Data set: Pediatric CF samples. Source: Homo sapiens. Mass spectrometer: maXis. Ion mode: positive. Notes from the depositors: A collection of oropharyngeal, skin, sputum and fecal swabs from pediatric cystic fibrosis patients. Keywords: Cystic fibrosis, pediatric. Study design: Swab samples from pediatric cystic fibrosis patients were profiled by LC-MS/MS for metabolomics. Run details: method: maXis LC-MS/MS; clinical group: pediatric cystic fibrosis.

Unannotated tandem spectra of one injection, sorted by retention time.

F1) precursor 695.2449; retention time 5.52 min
  Peak m/z         RA
  136.0842          2
  149.0564          4
  191.0640          2
  243.0970          3
  297.1877          2
  323.2166          2
  327.2036          3
  337.1129          3
  349.1407          2
  353.0978         92
  353.2915          3
  354.1028         18
  355.1057          5
  365.1359        100
  365.2297          2
  366.1390         27
  367.1386          5
  367.2130          2
  379.2423          2
  381.0882          3
  385.0816          3
  386.0537          2
  677.2751          2
  693.3849          2

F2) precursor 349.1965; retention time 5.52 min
  Peak m/z         RA
   79.0166          4
   98.9801          6
  105.0342         22
  105.0641          6
  116.1135          4
  121.0279        100
  122.0316         13
  140.9179          4
  149.0581         72
  150.0610          6
  151.1467          6
  159.1248          5
  162.0403          4
  165.0551         91
  166.0503         11
  175.1083          5
  181.0584          4
  204.1166          4
  207.0548          6
  221.1228         12
  239.1260          4
  243.0835          4
  244.1504          6
  271.0056          4
  277.1793          4
  297.0732          4
  313.1973          4
  347.2150          4

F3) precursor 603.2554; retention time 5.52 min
  Peak m/z         RA
  118.0761          4
  156.1118          4
  173.0932          5
  197.1132          4
  208.1443          6
  209.1356          4
  225.1123          3
  228.1354          4
  259.0709          4
  261.1088         17
  262.1062          6
  264.1314          4
  269.1961          5
  277.1848          4
  285.1152          5
  293.1758          4
  302.1748          4
  337.1035         23
  348.6935          4
  353.0989         11
  365.1332        100
  365.2492          4
  366.1381         27
  401.0859          4
  434.2427          4
  479.4864          4
  600.3309          4
  600.3868          4

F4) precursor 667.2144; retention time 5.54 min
  Peak m/z         RA
  227.1416          4
  335.2150          2
  337.1035         40
  338.1068          9
  353.0984        100
  354.1031         23
  355.1015          3
  549.2291          3
  609.2496          6

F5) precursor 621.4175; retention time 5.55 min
  Peak m/z         RA
   81.0678          3
  134.1194          3
  164.9186          2
  165.0875          3
  177.1640          3
  189.1308          4
  227.1328          3
  245.1396          2
  261.1004          3
  269.1417          3
  277.1803          3
  320.0992          2
  322.1821          3
  337.1056         11
  338.0993          3
  353.0992         20
  354.0928          5
  365.1334         14
  419.1152          3
  431.0208          3
  435.2320          2
  524.9900          3
  542.1990          2
  557.3115          2
  560.9110          3
  617.2629          3
  619.3820          3
  621.4170        100

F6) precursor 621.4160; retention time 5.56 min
  Peak m/z         RA
  117.0920          4
  150.0620          4
  164.9203          4
  196.9926          5
  203.1439          5
  225.1035          4
  227.1310          3
  228.1228          4
  232.1573          4
  261.1020          4
  270.1089          5
  277.1757         10
  278.1768          4
  293.1317          4
  299.0272          4
  305.1770          5
  307.1534          8
  337.1056         14
  353.0944          6
  365.1324         12
  381.1226          4
  415.2297          8
  448.2981          4
  488.1291          4
  529.1913          4
  605.3372          4
  619.3810          6
  621.4175        100

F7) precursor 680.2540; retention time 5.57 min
  Peak m/z         RA
  337.1049         47
  338.1071         10
  353.0983         14
  365.1344        100
  366.1379         21
  367.1362          2

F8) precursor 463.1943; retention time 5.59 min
  Peak m/z         RA
  105.0368         11
  128.9867          5
  149.0640          6
  153.0914          7
  153.1238          5
  211.1507          6
  217.0276          6
  224.8795          6
  232.9017          6
  233.0828          8
  233.1426          6
  239.1107          6
  248.1254          5
  273.1031         10
  281.1696          7
  305.0248          6
  309.1400          7
  314.0896          5
  341.1637          6
  347.1153         24
  381.2208          5
  383.1994         10
  402.1094          6
  429.2150          6
  448.1732          7
  460.1442          6
  461.2466          7
  463.1914        100

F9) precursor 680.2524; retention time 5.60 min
  Peak m/z         RA
  335.2138          3
  337.1036         40
  338.1073          8
  353.0957          6
  365.1350        100
  366.1372         22
  367.1066          2
  367.1433          2

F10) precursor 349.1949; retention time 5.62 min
  Peak m/z         RA
  105.0347         63
  105.0814          5
  106.0371          5
  107.0427          5
  121.0284         70
  136.0506          6
  148.0162          4
  149.0606        100
  150.0617         11
  165.0539         74
  166.0526          5
  173.1777          4
  175.0668          4
  179.0111          6
  179.1036          5
  180.0086          6
  184.9094          5
  191.0711          5
  195.0767          5
  211.0607          5
  241.0508          6
  261.1025          5
  263.0952          4
  265.1340          5
  295.0071          5
  333.2595          5
  347.1606          7
  347.2124          7

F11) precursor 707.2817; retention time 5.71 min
  Peak m/z         RA
   95.0497          6
   97.0666          4
  181.0457          5
  189.1252          4
  245.1113          4
  248.1326          4
  269.1326          5
  271.0824          4
  297.0435          4
  305.1317          5
  325.8467          5
  331.1837          5
  337.0959         18
  360.0652          5
  365.1335        100
  365.1954          5
  366.1374         27
  367.1444         11
  382.2010          5
  391.1705          5
  394.9304          5
  427.1726          6
  431.2179          5
  445.0711          4
  485.7750          5
  528.2994          5
  571.0994          4
  624.0452          6

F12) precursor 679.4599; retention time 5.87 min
  Peak m/z         RA
  335.0864          4
  337.1038         41
  338.1061         10
  365.1344        100
  366.1389         21
  679.4583         24

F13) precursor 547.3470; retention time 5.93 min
  Peak m/z         RA
  143.1036          3
  171.0996          3
  189.1150          3
  217.1524          2
  233.0760         20
  245.1390          3
  261.1122          3
  291.1903          2
  307.0894          4
  308.1024          2
  337.1026        100
  338.1053         11
  339.1060          4
  369.2284          3
  478.2055          3

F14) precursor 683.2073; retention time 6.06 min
  Peak m/z         RA
  149.0580          5
  217.0465         28
  218.0472          5
  333.2083          2
  335.2145          3
  337.1033        100
  337.2383          2
  338.1056         25
  339.1115          5
  365.0960          4
  365.1334         33
  366.1376         28
  367.1369          3
  369.0931         21
  370.1001          4
  681.3381          2
  681.4631          2

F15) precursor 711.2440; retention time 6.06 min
  Peak m/z         RA
  149.0574          9
  217.0452         33
  218.0508          3
  225.1164          2
  227.1249          3
  243.1045          3
  261.1881          2
  278.1733          2
  314.1089          2
  337.1053          7
  354.7236          2
  365.0594          3
  365.1334        100
  365.1908          3
  366.1389         23
  367.1017          2
  367.2053          3
  368.1549          3
  369.0915         20
  403.6892          2
  429.2641          2
  465.2893          3
  473.2051          3
  609.2542          4
  613.2746          3
  651.2618          4
  673.3751          2
  709.3366          2

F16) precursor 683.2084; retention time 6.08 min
  Peak m/z         RA
  115.0836          3
  133.1010          2
  149.0614          3
  153.0888          2
  164.9281          3
  210.1322          3
  217.0452         30
  218.0483          5
  273.1514          3
  289.1938          2
  314.0705          2
  336.7301          2
  337.1035        100
  338.1071         33
  339.1057          9
  341.1476          2
  365.1352         44
  366.1378         42
  367.1408          9
  369.0951         18
  369.2547          2
  422.2224          2
  429.8655          2
  430.1130          3
  437.1865          3
  475.1964          3
  604.8789          2
  681.3102          3

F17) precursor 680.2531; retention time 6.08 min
  Peak m/z         RA
  149.0613          2
  217.0475          8
  335.2136          3
  337.1028         65
  338.1069         10
  365.1341        100
  366.0949          5
  366.1362         18
  367.1411          4
  369.0953          8
  677.4407          2

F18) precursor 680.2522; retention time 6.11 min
  Peak m/z         RA
  149.0601          4
  217.0469          3
  243.0983          2
  337.1026         57
  338.1052          9
  365.1354        100
  366.1386         28
  367.1441          3
  437.1893          3

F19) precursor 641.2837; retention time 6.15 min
  Peak m/z         RA
  107.0498         10
  147.0434          5
  157.0869          5
  159.1156          6
  171.1046          6
  175.0966          9
  227.0590          6
  227.1248         36
  245.0733          7
  259.1701         10
  283.0905          6
  329.1792          7
  337.1040         10
  347.0362          5
  365.1360          9
  415.1628         19
  437.1892          6
  453.1771        100
  454.1835         14
  455.1801          6
  458.1793          6
  471.1862         29
  472.1883         18
  493.2855          6
  581.2798          7
  623.2625          9
  639.3265          8
  641.2896         84

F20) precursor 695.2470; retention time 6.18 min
  Peak m/z         RA
  337.1023         23
  338.1030          3
  365.1294          2
  381.1298        100
  382.1333         21
  383.1382          3

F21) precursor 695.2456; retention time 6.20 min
  Peak m/z         RA
  337.1041         18
  338.1085          5
  381.1300        100
  382.1338         15
  383.1385          3

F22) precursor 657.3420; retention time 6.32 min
  Peak m/z         RA
  133.0909          9
  137.0916         10
  177.1087          9
  227.1242         19
  245.1398         11
  253.1457          8
  337.1024         66
  338.1063        100
  339.1071         27
  340.1120         28
  341.1111         10
  341.1922         50
  342.1979          9
  343.1604         10
  365.1400         18
  397.2217         18
  398.2318          9
  415.2280         19
  469.2438         19
  470.2292          8
  494.0827          8
  525.2705          9
  572.9864          8
  576.9959          8
  621.2575          9
  625.3588          8
  639.3349         19
  655.2870          8

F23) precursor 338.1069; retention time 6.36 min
  Peak m/z         RA
   79.0435         21
  105.0315         98
  105.0724         24
  106.0418         17
  149.0646         41
  150.0624         23
  151.0759         15
  152.0654         36
  164.9572         14
  178.9977         18
  181.9933         16
  182.9941         17
  183.9946         19
  201.0127         15
  202.0271         22
  202.9797         21
  204.0986         16
  215.0239         18
  218.0275         23
  219.0151         78
  222.1623         32
  236.0275         17
  301.2126         14
  329.0856         15
  338.1080        100

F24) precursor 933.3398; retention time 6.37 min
  Peak m/z         RA
  469.0458          5
  619.2233        100
  620.2258         32
  621.2246         12
  622.2226          2
  637.2333         17
  638.2386          6
  669.3298          3

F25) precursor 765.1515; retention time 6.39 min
  Peak m/z         RA
  337.1061          6
  371.0774          4
  389.0927          3
  451.0350         38
  452.0356          5
  453.0339          4
  469.0466        100
  470.0493         20
  471.0440          8

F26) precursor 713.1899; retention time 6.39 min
  Peak m/z         RA
  149.0587          4
  267.0596          3
  285.0637          4
  337.1040          8
  371.0785          6
  389.0908          7
  398.0685          3
  399.0735        100
  400.0778         18
  401.0753          4
  402.0541          3
  411.0591          8
  417.0835         70
  418.0854         12
  419.0869          3
  420.0626          9

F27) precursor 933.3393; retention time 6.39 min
  Peak m/z         RA
  469.0404          4
  619.2232        100
  620.2276         32
  621.2233          7
  622.2292          4
  637.2320         17
  638.2397          7
  669.3333          5

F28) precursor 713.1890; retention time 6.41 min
  Peak m/z         RA
  149.0595          5
  249.0432          2
  285.0609          4
  337.1024          6
  371.0803          6
  389.0933          6
  399.0733        100
  400.0773         16
  401.0779          4
  411.0596          5
  417.0836         65
  418.0885         13
  420.0602          4

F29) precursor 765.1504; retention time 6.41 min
  Peak m/z         RA
  337.1031          6
  389.0893          3
  451.0357         32
  452.0351          8
  453.0377          3
  469.0458        100
  470.0468         15
  471.0475          5

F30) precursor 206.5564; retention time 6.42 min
  Peak m/z         RA
   77.0374          4
   86.9796          4
  105.0339        100
  107.0387          4
  117.0044          5
  131.0807          3
  147.9830          7
  150.0676          6
  160.9894         53
  178.9992         45
  181.0354          3
  182.0072          4
  182.9825          3
  184.0044         25
  197.0103         63
  199.0447          4
  201.0065          7
  201.0478          4
  202.0152         13
  203.0194          3

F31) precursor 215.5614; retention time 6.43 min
  Peak m/z         RA
   77.0360          6
   94.0397          4
  105.0333         84
  106.0354          8
  106.0581          6
  139.0080          5
  144.1378          4
  147.9841         11
  160.9906         49
  165.9910          4
  166.9981          3
  179.0008         66
  179.0467          5
  181.0351          4
  184.0029         18
  197.0114        100
  197.0713          5
  198.0162          5
  199.0197          4
  200.0396          5
  202.0155         30
  203.0164          6

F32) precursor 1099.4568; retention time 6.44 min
  Peak m/z         RA
  193.1222          5
  203.1856          6
  337.0995         27
  338.1046          9
  347.1873          4
  417.2380          5
  473.0133         18
  474.0239          6
  475.1640          9
  491.0288        100
  492.0295          6
  538.2388          5
  598.3123          7
  613.0004          5
  647.5197          5
  733.7942          4
  748.3237          5
  763.6362          5
  770.0715          8
  783.2347          5
  785.1718          5
  789.2892          5
  838.3936          4
  840.4059          5
 1039.4280          5
 1040.4385          4
 1096.5015          5
 1099.4611         95

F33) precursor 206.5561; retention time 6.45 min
  Peak m/z         RA
   77.0401          7
   78.0439          4
   83.0599          7
   95.0541          4
   97.9756          4
  105.0342        100
  105.0802          3
  106.0341          4
  120.0460          4
  147.9823         23
  160.9907         33
  163.0217          4
  165.0456          4
  165.9930         16
  168.0037          4
  179.0007         48
  179.9726          3
  179.9998          3
  182.9918          3
  184.0036         22
  184.0501          3
  190.1015          4
  197.0116         86
  198.0119          6
  199.0457         23
  200.0441          7
  202.0137         27
  204.0074          3

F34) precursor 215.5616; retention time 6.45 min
  Peak m/z         RA
  105.0328        100
  106.0367          4
  107.0417          5
  116.0024          5
  116.9845          3
  120.0334          6
  120.9967          3
  133.0976          3
  147.9845          7
  159.0298          3
  160.9908         34
  161.0227          4
  161.9915          4
  178.9999         45
  180.0103          7
  184.0040          8
  185.0106          5
  197.0112         81
  198.0168          3
  199.0415          4
  200.9829          3
  201.0424          3
  202.0137         15
  211.0282          3

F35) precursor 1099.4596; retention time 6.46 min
  Peak m/z         RA
  131.0844          5
  166.0752          4
  219.1440          5
  228.1540          5
  243.1340          4
  293.2189          5
  337.1027         33
  473.0116         23
  474.0264          4
  475.1563          5
  491.0291         87
  492.0247         18
  493.0358          6
  537.2796          6
  541.0851          4
  545.2104          4
  577.2263          6
  652.5033          4
  714.3360          7
  787.1363          8
  927.0942          4
 1018.9868          5
 1039.4291          8
 1040.4446          8
 1095.5372          4
 1097.4457          4
 1097.4949          6
 1099.4519        100

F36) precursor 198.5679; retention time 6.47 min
  Peak m/z         RA
   77.0417         27
   78.0425         11
  105.0323        100
  106.0333          8
  119.0344         26
  123.0772         11
  140.0459          9
  147.0088          8
  149.0691          8
  161.9939          9
  163.0217         27
  173.0185          9
  175.0152          6
  181.0334         71
  182.0355         14
  183.0270         18
  185.0009          6
  186.0329          7
  187.0326          7
  189.0445         11
  197.0085         15

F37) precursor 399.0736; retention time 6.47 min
  Peak m/z         RA
  105.0328         48
  106.0443          5
  109.1064          5
  111.0809          4
  125.0911          4
  149.0605         39
  150.0644          8
  160.9900          9
  178.9986          4
  191.0748          4
  197.0097         10
  209.1210          5
  211.1281          5
  215.0220        100
  217.0115          5
  223.0941          5
  234.0404          4
  267.0495          5
  269.0316          4
  271.0815          4
  273.1844          6
  279.1649          5
  285.0615          8
  307.1880          4
  329.2420          4
  356.2203          5
  371.0771          9
  399.0790          7

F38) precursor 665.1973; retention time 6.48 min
  Peak m/z         RA
  149.0607          4
  334.0954          5
  337.1037        100
  338.1081         18
  339.1008          3
  349.1612          3
  349.1935          4
  351.0832          7
  351.1185          6
  353.0770         81
  354.0847         11
  355.0764          2
  373.2222          3
  389.2238          4
  663.4223          2

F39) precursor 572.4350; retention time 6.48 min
  Peak m/z         RA
   82.0704          3
  106.0778          4
  133.0725          3
  149.0582         17
  177.1116          8
  180.0018          3
  227.1269          6
  239.1281          3
  254.0993          3
  259.0957          3
  261.0653          4
  261.1075         49
  261.1645          3
  262.1132          7
  262.1811          3
  267.0492          3
  282.0837          3
  313.2690          4
  337.1025        100
  338.1062         10
  340.1466          3
  351.2063          3
  357.0950          4
  382.1917          3
  385.2516          3
  400.2476          3
  404.1728          4
  509.2311          3

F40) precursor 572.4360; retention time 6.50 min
  Peak m/z         RA
   95.0480          2
   97.0937          2
  102.0557          2
  109.1025          2
  133.0838          6
  137.0961          2
  149.0580         12
  153.0920          2
  163.0729          4
  171.0495          2
  171.1174          2
  177.1144          3
  202.0656          2
  209.1133          2
  221.1369          3
  227.1193          3
  235.2258          3
  245.1384          3
  246.0936          3
  261.1075         40
  262.1118         10
  293.0649          3
  313.2695          7
  337.1036        100
  338.1063         11
  417.0792          3
  553.3128          3
  555.4196          2

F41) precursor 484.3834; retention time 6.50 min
  Peak m/z         RA
  105.0336         44
  149.0595        100
  150.0629          9
  199.0450          5
  225.0599          8
  227.0566          3
  251.0776          3
  269.0871          2
  285.0617          3
  303.0697          6
  311.0779          4
  326.1059         17
  327.1106          6
  329.0858         14
  330.0886          5
  331.0805          3
  355.1017         20
  356.1035          7
  357.0999          5
  357.2469          3
  459.1272         41
  460.1304         15
  461.1265          7
  477.1467          2

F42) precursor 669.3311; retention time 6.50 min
  Peak m/z         RA
  149.0626          3
  167.0680          3
  334.0964          6
  337.1033         17
  337.2009          2
  338.1091          7
  339.2520          3
  353.0782         42
  354.0804         12
  355.0758          3
  355.2146         36
  355.2735          3
  356.2145          6
  357.1859          8
  371.2119          3
  373.2257        100
  373.2968          2
  374.2290         13
  375.1071          2
  375.2244          4
  391.2346         50
  392.2435          7
  393.2402          5
  666.4499          5
  667.3161          2
  667.4556          4
  669.3273         27

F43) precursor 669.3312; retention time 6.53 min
  Peak m/z         RA
  105.0739          4
  149.0627          5
  337.1024         65
  337.1678          7
  338.1049         34
  339.1017          4
  339.2445          5
  353.0803         39
  353.1993          4
  354.0756         14
  355.0783          4
  355.2146         20
  371.0865          7
  371.2123          9
  371.3946          4
  373.2262        100
  373.2756          5
  374.2289         24
  389.0965          5
  389.2118          6
  389.2442          4
  391.2376         49
  392.2459         11
  399.0705          8
  417.0853          6
  666.4377          6
  667.4399          4
  669.3342         10

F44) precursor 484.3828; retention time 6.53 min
  Peak m/z         RA
  105.0332         26
  133.0861          5
  135.0789          5
  145.1008          4
  149.0591        100
  150.0617          7
  206.0334          3
  225.0583          4
  251.0704          4
  251.1665          5
  263.0480          4
  277.1077          4
  303.0667          4
  308.3412          4
  309.1815          4
  326.1077         10
  327.1073          5
  329.0881          7
  337.1053          6
  355.0950         16
  357.1001          5
  357.2496          4
  358.2518          5
  441.2904          5
  459.1273         28
  460.1356          8
  461.1287          9
  467.2550          5

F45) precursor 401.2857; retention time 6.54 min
  Peak m/z         RA
  100.9943          1
  105.0324          9
  108.0965          1
  109.0830          1
  118.0649          1
  147.0448          2
  149.0582         11
  159.1138          1
  163.0250          1
  181.0345          1
  185.0284          1
  197.0103          4
  201.0074          1
  214.2153          2
  215.0213         14
  233.0388          2
  253.0319          2
  258.1268          2
  267.0480          2
  285.0691          2
  317.1884          1
  340.2388          1
  364.9088          1
  365.0217          2
  373.2317          1
  381.2088          1
  381.3290          1
  401.2856        100

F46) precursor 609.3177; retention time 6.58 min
  Peak m/z         RA
  125.0912          6
  141.0582          7
  145.0661         10
  159.0715          7
  215.0235          7
  227.1226         10
  233.0785         12
  234.0806          7
  267.1392          6
  279.1334         12
  293.1145         12
  293.1695         10
  294.1461          7
  295.1374         16
  309.1151          7
  310.1278          7
  337.1049        100
  338.1034         15
  365.1337         17
  387.2094          6
  421.2114         15
  422.2245         13
  426.3232          7
  531.2419          7
  559.2959          8
  590.2911          7
  591.2798          6
  592.2735          6

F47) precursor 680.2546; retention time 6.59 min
  Peak m/z         RA
  233.0766          7
  337.1029         54
  338.1055          6
  339.1081          3
  353.0992          2
  365.1346        100
  366.1377         20
  367.1372          3

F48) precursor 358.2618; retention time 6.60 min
  Peak m/z         RA
   77.0401          8
   99.0053          6
  105.0330        100
  105.0617          9
  106.0373         13
  154.9312          7
  162.0675          7
  163.0750         24
  163.1017          9
  164.0744          7
  181.0619         13
  181.0928          7
  182.9158          9
  193.0373          9
  197.1323          7
  209.9404          9
  219.0511          8
  221.0707         11
  229.0927          6
  265.0716          7
  269.1642          7
  308.1236          6
  309.1412         11
  317.1176          7
  322.2039          7
  325.1204          6
  333.2382          9
  358.2606         51

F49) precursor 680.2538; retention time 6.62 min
  Peak m/z         RA
  337.1034         52
  338.1066         10
  339.1064          3
  365.1351        100
  366.1374         25
  367.1433          4

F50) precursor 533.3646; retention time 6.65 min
  Peak m/z         RA
  105.0361          8
  149.0632          6
  166.0859          8
  176.1141          5
  234.1265          5
  245.1068          6
  246.7387          6
  254.1453          6
  266.2409          8
  271.1357          7
  285.0660          6
  303.9928          7
  305.2101          6
  309.1166          5
  311.1738          8
  337.1098         11
  345.2093          5
  369.1833          6
  393.0573          7
  405.1664          5
  405.2665          5
  407.0614          7
  429.7199          6
  449.0505          6
  463.2693          9
  481.0805          7
  531.3571         24
  533.3668        100

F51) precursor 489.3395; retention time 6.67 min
  Peak m/z         RA
  105.0330         13
  143.0826          7
  160.1189          6
  175.1457          6
  182.1009          7
  187.0896          6
  200.8922          7
  223.1476          9
  225.1600          5
  233.0763         10
  261.1069         24
  261.8822          8
  287.1191          8
  304.9972          6
  315.1588          7
  334.0915          7
  338.1039          7
  349.1760          6
  353.2245          6
  381.1397          7
  405.1551          6
  409.3338          7
  423.1995          8
  429.3457          8
  433.1875          6
  469.3440          7
  487.2837          7
  489.3356        100
